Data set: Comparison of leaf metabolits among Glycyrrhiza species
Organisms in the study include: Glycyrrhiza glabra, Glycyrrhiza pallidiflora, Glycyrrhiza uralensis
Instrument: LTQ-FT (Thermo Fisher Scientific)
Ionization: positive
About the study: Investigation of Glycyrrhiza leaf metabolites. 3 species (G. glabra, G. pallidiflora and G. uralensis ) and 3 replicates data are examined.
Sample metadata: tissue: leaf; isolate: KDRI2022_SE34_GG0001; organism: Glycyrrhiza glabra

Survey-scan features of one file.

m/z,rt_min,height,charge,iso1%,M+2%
327.108,21.55,3.4e4,1,19,-
452.087,21.55,2.8e4,-,-,-
573.252,21.55,2.7e4,1,26,-
235.181,21.58,7.2e4,-,-,-
331.103,21.67,6.0e4,1,13,-
387.126,21.67,2.7e4,-,-,-
380.032,21.72,4.9e4,-,-,-
309.998,21.72,4.8e4,-,-,-
619.207,21.77,4.0e4,-,-,-
378.026,21.77,3.4e4,-,-,-
639.124,21.77,3.4e4,-,-,-
909.367,21.77,2.9e4,1,51,-
320.065,21.77,2.5e4,-,-,-
309.998,21.79,4.1e4,-,-,-
377.042,21.79,3.8e4,1,12,-
351.105,21.79,3.7e4,1,25,-
600.139,21.79,2.5e4,1,35,-
346.150,21.81,8.5e4,1,22,-
323.071,21.81,3.8e4,-,-,-
346.142,21.84,2.6e4,-,-,-
618.203,21.86,1.1e5,-,-,-
346.150,21.86,1.1e5,1,18,-
624.162,21.86,7.1e4,1,22,-
599.161,21.86,6.9e4,-,-,-
323.067,21.86,6.8e4,1,16,-
646.235,21.86,4.0e4,1,41,-
924.294,21.86,3.9e4,1,48,-
651.190,21.86,3.4e4,1,47,-
318.111,21.86,3.2e4,1,13,-
896.263,21.88,7.6e4,1,50,15
623.132,21.88,4.4e4,1,23,-
621.143,21.88,3.7e4,1,41,96
318.116,21.88,2.9e4,-,-,-
901.218,21.91,9.0e4,1,37,-
921.229,21.91,3.1e4,1,54,-
289.575,21.91,2.7e4,2,22,-
579.127,21.93,1.1e5,1,26,4
308.001,21.93,5.5e4,-,-,-
1174.320,21.93,2.5e4,1,75,23
601.132,21.95,3.7e4,1,32,-
459.095,21.95,2.7e4,2,36,-
289.577,21.95,2.6e4,2,23,-
289.569,21.95,2.5e4,-,-,-
1171.274,21.98,3.6e4,1,64,-
679.149,22.00,2.4e4,-,-,-
323.075,22.03,7.5e4,-,-,-
424.254,22.03,3.8e4,-,-,-
429.210,22.10,7.9e4,-,-,-
424.254,22.10,6.7e4,-,-,-
613.152,22.17,7.0e4,1,28,6
595.166,22.17,6.7e4,1,41,-
986.279,22.17,4.4e4,1,37,11
727.209,22.17,3.7e4,1,42,-
991.234,22.20,5.2e4,1,53,16
235.181,22.24,8.4e4,-,-,-
357.082,22.24,3.9e4,-,-,-
379.039,22.27,2.5e4,1,16,50
374.108,22.31,9.6e4,1,10,-
379.064,22.31,9.4e4,1,17,-
735.139,22.31,8.6e4,1,29,10
730.184,22.31,6.1e4,1,22,-
883.210,22.37,8.9e4,1,57,16
883.191,22.41,2.8e4,1,55,-
309.999,22.45,4.1e4,-,-,-
271.188,22.45,2.5e4,-,-,-
317.121,22.52,7.1e4,1,14,-
312.165,22.52,3.7e4,-,-,-
611.161,22.52,2.6e4,-,-,-
467.119,22.66,4.5e4,1,23,-
419.153,22.70,1.1e5,1,17,-
414.197,22.70,8.1e4,1,18,-
309.999,22.70,3.9e4,-,-,-
411.199,22.74,7.5e4,1,21,-
406.244,22.74,4.6e4,-,-,-
380.032,22.79,5.4e4,-,-,-
308.001,22.79,4.3e4,-,-,-
403.158,22.79,4.3e4,-,-,-
398.202,22.79,3.4e4,-,-,-
377.042,22.83,3.5e4,-,-,-
795.182,22.90,7.1e4,1,31,-
426.597,22.90,4.6e4,2,48,-
235.181,22.93,1.1e5,-,-,-
795.155,22.93,9.1e4,1,33,-
792.188,22.93,6.2e4,2,72,-
397.587,22.93,2.6e4,2,28,-
970.244,22.93,2.4e4,2,86,-
584.140,22.96,8.0e4,2,57,-
386.597,22.96,7.1e4,2,60,-
1151.308,22.96,5.6e4,1,63,19
235.178,22.96,5.5e4,-,-,-
386.604,22.96,4.7e4,2,27,-
387.109,22.96,4.3e4,-,-,-
386.608,22.96,3.3e4,-,-,-
271.188,22.96,2.9e4,-,-,-
762.196,22.96,2.5e4,2,79,-
1129.325,22.96,2.5e4,1,46,-
441.071,23.03,3.8e4,-,-,-
727.209,23.03,3.3e4,1,36,-
627.156,23.06,1.1e5,1,19,-
379.100,23.06,7.2e4,1,15,-
713.229,23.06,3.8e4,-,-,-
374.145,23.06,3.4e4,-,-,-
735.212,23.06,3.4e4,-,-,-
797.183,23.06,2.9e4,1,48,-
376.035,23.12,3.5e4,-,-,-
414.196,23.12,3.4e4,1,45,-
588.229,23.12,3.1e4,1,41,-
317.121,23.12,3.0e4,-,-,-
271.188,23.12,2.5e4,-,-,-
579.127,23.14,2.9e4,1,32,-
721.167,23.14,2.8e4,-,-,-
376.160,23.16,1.2e5,1,23,-
319.151,23.16,6.4e4,-,-,-
376.151,23.16,2.6e4,-,-,-
381.116,23.18,1.1e5,1,13,-
645.252,23.18,4.7e4,1,31,-
922.278,23.18,3.7e4,1,52,-
317.121,23.18,2.6e4,-,-,-
739.243,23.18,2.5e4,-,-,-
414.197,23.21,1.1e5,1,14,-
702.261,23.21,9.8e4,1,30,-
707.216,23.21,8.4e4,1,43,9
235.181,23.21,8.4e4,-,-,-
740.298,23.23,4.0e4,1,52,-
419.141,23.23,2.7e4,1,16,-
670.235,23.30,1.3e5,1,36,-
675.190,23.30,1.1e5,1,24,8
345.138,23.30,9.2e4,1,8,-
344.126,23.30,8.9e4,1,19,-
349.081,23.30,7.3e4,1,15,-
344.131,23.30,6.2e4,-,-,-
691.155,23.30,4.9e4,1,23,-
1017.256,23.30,3.8e4,1,50,-
935.382,23.30,3.7e4,1,55,-
346.081,23.30,3.7e4,-,-,-
349.086,23.32,5.8e4,1,19,-
509.131,23.32,3.5e4,2,56,-
377.042,23.32,3.4e4,1,12,89
697.172,23.32,2.8e4,1,37,-
380.032,23.34,4.8e4,1,23,-
309.998,23.34,4.7e4,-,-,-
542.169,23.41,2.4e4,-,-,-
271.188,23.41,2.4e4,-,-,-
597.158,23.47,3.2e4,1,28,-
380.032,23.51,5.2e4,-,-,-
728.234,23.51,4.2e4,1,39,-
868.218,23.54,6.0e4,-,-,-
379.039,23.54,2.7e4,-,-,-
235.181,23.57,1.0e5,-,-,-
633.143,23.57,9.0e4,1,22,-
611.136,23.57,6.4e4,1,41,-
803.225,23.62,3.2e4,1,36,-
235.181,23.67,1.0e5,-,-,-
433.122,23.67,6.1e4,1,20,-
308.001,23.67,5.5e4,-,-,-
380.032,23.67,5.1e4,-,-,-
433.129,23.67,4.3e4,-,-,-
455.102,23.67,3.7e4,1,14,-
377.042,23.67,3.5e4,-,-,-
481.132,23.70,4.2e4,1,35,-
867.165,23.70,3.8e4,1,46,16
476.177,23.72,8.8e4,1,20,-
867.198,23.72,5.3e4,1,68,13
777.250,23.72,2.6e4,1,48,-
287.110,23.79,1.3e5,1,15,-
406.207,23.79,5.0e4,1,30,-
287.104,23.79,3.5e4,1,19,-
373.113,23.79,3.0e4,-,-,-
869.221,23.79,3.0e4,-,-,-
869.270,23.82,6.1e4,1,39,-
282.155,23.82,5.9e4,-,-,-
420.184,23.82,3.3e4,-,-,-
291.577,23.82,3.3e4,-,-,-
575.181,23.82,2.6e4,-,-,-
411.163,23.85,8.7e4,-,-,-
406.207,23.85,6.9e4,1,22,-
308.001,23.85,5.1e4,-,-,-
379.063,23.85,2.9e4,-,-,-
993.324,23.85,2.8e4,1,46,-
403.157,23.85,2.6e4,-,-,-
757.181,23.89,1.2e5,1,30,-
757.205,23.89,9.5e4,1,29,-
779.202,23.89,9.0e4,1,34,-
565.134,23.89,4.5e4,-,-,-
425.142,23.93,9.2e4,1,19,-
1002.346,23.93,8.5e4,1,45,15
1007.301,23.93,6.1e4,1,57,-
420.175,23.93,3.7e4,1,19,-
565.148,23.93,3.3e4,-,-,-
235.181,23.99,8.5e4,-,-,-
1182.352,23.99,5.2e4,1,55,27
291.577,23.99,5.2e4,-,-,-
1187.308,24.02,9.4e4,1,62,23
654.297,24.02,7.9e4,1,24,-
605.124,24.02,7.7e4,1,27,-
659.253,24.02,6.8e4,1,23,-
291.583,24.02,6.1e4,2,27,-
291.586,24.02,2.8e4,2,59,-
1147.314,24.02,2.7e4,1,53,-
637.271,24.02,2.4e4,-,-,-
